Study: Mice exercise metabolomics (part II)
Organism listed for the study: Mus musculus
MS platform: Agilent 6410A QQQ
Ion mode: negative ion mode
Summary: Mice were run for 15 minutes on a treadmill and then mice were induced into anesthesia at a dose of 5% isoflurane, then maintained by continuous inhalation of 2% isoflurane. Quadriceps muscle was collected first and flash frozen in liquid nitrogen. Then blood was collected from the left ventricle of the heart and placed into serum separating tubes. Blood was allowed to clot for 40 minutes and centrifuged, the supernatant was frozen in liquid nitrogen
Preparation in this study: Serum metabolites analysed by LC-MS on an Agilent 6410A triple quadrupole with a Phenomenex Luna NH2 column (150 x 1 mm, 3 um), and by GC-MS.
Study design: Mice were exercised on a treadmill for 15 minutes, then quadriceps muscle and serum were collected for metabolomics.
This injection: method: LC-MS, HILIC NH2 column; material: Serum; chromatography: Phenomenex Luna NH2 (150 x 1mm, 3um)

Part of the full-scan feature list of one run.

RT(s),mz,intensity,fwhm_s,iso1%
1450,270.938,1.7e3,14,-
1451,193.062,2.5e3,188,-
1452,234.931,4.5e3,27,-
1453,176.051,3.8e3,7,-
1453,247.063,1.8e3,14,-
1458,176.052,4.2e3,155,-
1459,294.897,3.7e3,115,-
1459,134.981,2.7e3,24,-
1459,247.066,1.9e3,6,-
1462,233.053,3.1e3,65,20
1463,288.917,1.7e3,16,-
1464,982.017,3.0e3,283,-
1465,214.921,3.2e3,35,-
1466,210.925,5.7e3,44,-
1466,141.025,1.9e3,12,-
1467,234.932,4.2e3,18,-
1467,209.077,1.7e3,29,-
1467,270.936,1.6e3,20,-
1468,98.961,2.2e3,8,-
1469,214.923,2.8e3,13,-
1472,177.047,1.9e3,17,-
1473,247.066,2.1e3,11,-
1474,982.997,1.8e3,256,-
1475,288.916,1.8e3,18,-
1476,208.077,3.7e3,75,-
1477,156.956,6.6e3,169,11
1477,335.909,4.1e3,232,-
1477,254.911,2.9e3,12,-
1478,312.904,1.8e3,15,-
1479,258.929,6.7e3,154,-
1479,176.937,2.7e3,15,-
1480,177.048,1.7e3,8,-
1480,440.879,1.6e3,154,-
1482,233.054,3.3e3,46,-
1482,270.935,1.7e3,11,-
1483,270.889,3.3e3,137,-
1483,141.023,2.1e3,132,-
1484,255.241,2.5e3,57,-
1484,414.875,2.5e3,25,37
1485,214.922,3.0e3,57,-
1486,254.967,2.5e3,13,-
1487,254.963,2.3e3,20,-
1487,395.872,1.9e3,12,-
1489,134.980,2.3e3,20,-
1490,254.914,3.2e3,74,12
1490,138.950,3.0e3,7,-
1490,311.908,2.1e3,137,-
1491,414.878,2.7e3,10,-
1491,176.940,2.7e3,14,-
1494,285.106,2.7e3,22,-
1495,176.937,3.0e3,17,-
1497,352.866,5.7e3,196,-
1497,255.243,2.3e3,11,-
1498,176.055,4.4e3,10,-
1501,398.871,2.3e3,112,-
1501,288.918,2.1e3,56,-
1502,414.873,2.3e3,8,-
1504,311.910,2.1e3,105,-
1505,270.888,3.5e3,7,-
1505,196.912,2.4e3,20,-
1505,137.944,2.2e3,125,-
1506,210.924,5.0e3,18,-
1506,138.948,3.2e3,110,-
1506,312.994,2.1e3,126,-
1507,997.014,2.2e3,282,27
1511,192.912,2.9e3,112,-
1511,257.933,1.9e3,46,-
1512,176.938,2.7e3,30,-
1512,254.968,2.6e3,11,-
1513,176.989,2.9e3,118,-
1513,312.907,2.3e3,70,-
1513,456.839,1.9e3,207,-
1513,345.021,1.7e3,77,-
1514,177.048,2.2e3,25,-
1515,208.078,3.6e3,49,-
1516,285.108,2.6e3,18,-
1516,134.981,2.5e3,108,-
1518,312.997,2.3e3,15,-
1518,354.865,1.7e3,59,-
1520,255.241,2.8e3,39,-
1520,397.872,2.7e3,219,-
1522,210.924,5.2e3,87,-
1523,233.054,3.4e3,38,-
1523,204.921,1.7e3,84,-
1524,196.917,1.8e3,11,-
1525,254.914,3.0e3,95,-
1525,254.966,2.5e3,76,-
1526,253.029,3.0e3,106,-
1527,247.066,2.2e3,54,-
1528,247.063,2.0e3,18,-
1528,216.928,1.9e3,85,-
1529,371.875,2.0e3,147,-
1533,372.874,1.8e3,88,-
1534,354.864,1.9e3,34,-
1538,294.899,3.9e3,134,17
1539,311.912,2.0e3,9,-
1540,233.933,5.5e3,103,-
1540,294.900,4.1e3,14,16
1540,395.875,2.4e3,216,-
1542,370.876,6.3e3,214,-
1542,430.842,3.2e3,108,-
1545,210.926,4.7e3,14,-
1546,196.917,2.0e3,11,-
1549,186.982,4.7e3,316,-
1549,412.832,3.2e3,188,-
1552,274.889,4.0e3,147,-
1552,534.814,2.8e3,186,-
1553,233.055,3.4e3,50,-
1554,116.971,6.8e3,66,-
1554,288.921,1.8e3,9,-
1557,293.899,5.1e3,218,-
1558,337.906,4.4e3,210,-
1558,255.241,2.8e3,52,-
1559,214.922,3.0e3,80,-
1560,196.912,1.9e3,61,-
1561,338.904,3.5e3,222,19
1562,474.848,5.3e3,203,-
1562,490.808,2.0e3,169,-
1564,197.002,2.0e3,105,-
1564,288.918,1.7e3,39,-
1566,476.846,1.8e3,156,34
1567,475.849,2.1e3,197,-
1567,137.945,2.0e3,45,-
1568,372.876,2.0e3,15,-
1569,234.931,4.9e3,130,-
1571,286.920,3.7e3,118,-
1571,176.939,3.0e3,85,-
1572,208.943,2.3e3,160,-
1572,371.875,1.9e3,46,-
1578,177.047,2.3e3,7,-
1578,176.987,2.2e3,10,-
1578,257.934,1.9e3,44,-
1580,372.874,1.6e3,21,-
1582,156.956,6.3e3,64,-
1582,254.966,2.2e3,26,-
1582,312.907,2.1e3,40,-
1586,247.066,2.1e3,46,-
1589,253.029,3.2e3,62,-
1591,247.063,2.1e3,7,-
1591,967.002,1.9e3,278,-
1592,233.056,3.2e3,16,-
1594,345.021,1.9e3,67,-
1595,285.055,4.1e3,151,27
1596,1040.036,1.9e3,37,-
1601,253.022,3.1e3,20,-
1601,254.907,2.6e3,8,-
1601,132.949,2.4e3,13,-
1602,310.904,3.9e3,9,-
1602,247.067,1.8e3,8,-
1602,137.950,1.7e3,10,-
1605,285.089,3.3e3,9,-
1605,134.989,1.7e3,17,-
1606,285.051,4.9e3,9,-
1606,253.028,3.1e3,9,-
1606,1142.596,1.7e3,8,-
1608,209.077,2.7e3,22,-
1608,968.831,2.0e3,7,-
1609,255.238,5.3e3,10,-
1609,174.069,2.6e3,145,-
1610,1150.902,2.2e3,5,-
1611,1085.752,3.3e3,10,-
1611,59.036,1.6e3,8,-
1612,967.509,3.5e3,8,-
1613,192.079,1.6e3,35,-
1614,156.962,3.9e3,7,-
1615,941.201,5.4e3,10,-
1615,1045.459,5.3e3,9,-
1615,199.179,2.1e3,24,-
1615,970.592,2.1e3,16,-
1615,1178.350,1.7e3,8,-
1617,989.441,6.0e3,9,-
1617,1113.249,6.0e3,8,-
1617,208.079,5.8e3,117,-
1617,989.545,4.7e3,9,-
1617,977.567,3.6e3,8,-
1617,941.391,3.2e3,9,-
1617,963.781,2.6e3,6,-
1618,210.921,3.1e3,14,-
1619,1113.366,5.1e3,8,-
1619,1086.287,4.6e3,10,-
1619,1113.624,3.3e3,9,-
1619,890.499,2.6e3,10,-
1620,913.896,4.5e3,6,-
1620,210.925,3.0e3,9,-
1621,209.078,2.5e3,33,-
1621,59.024,2.0e3,8,-
1621,459.301,1.9e3,8,-
1622,233.053,2.5e3,13,-
1623,193.066,2.8e3,12,-
1623,1150.645,1.6e3,10,-
1625,173.087,2.0e3,46,-
1626,284.273,4.2e3,14,-
1626,936.184,2.0e3,8,-
1626,155.080,1.6e3,11,-
1627,1100.164,2.9e3,11,-
1627,1150.340,2.2e3,8,-
1627,138.955,1.6e3,6,-
1629,177.051,2.7e3,149,-
1629,59.029,2.2e3,7,-
1630,1080.711,2.1e3,4,-
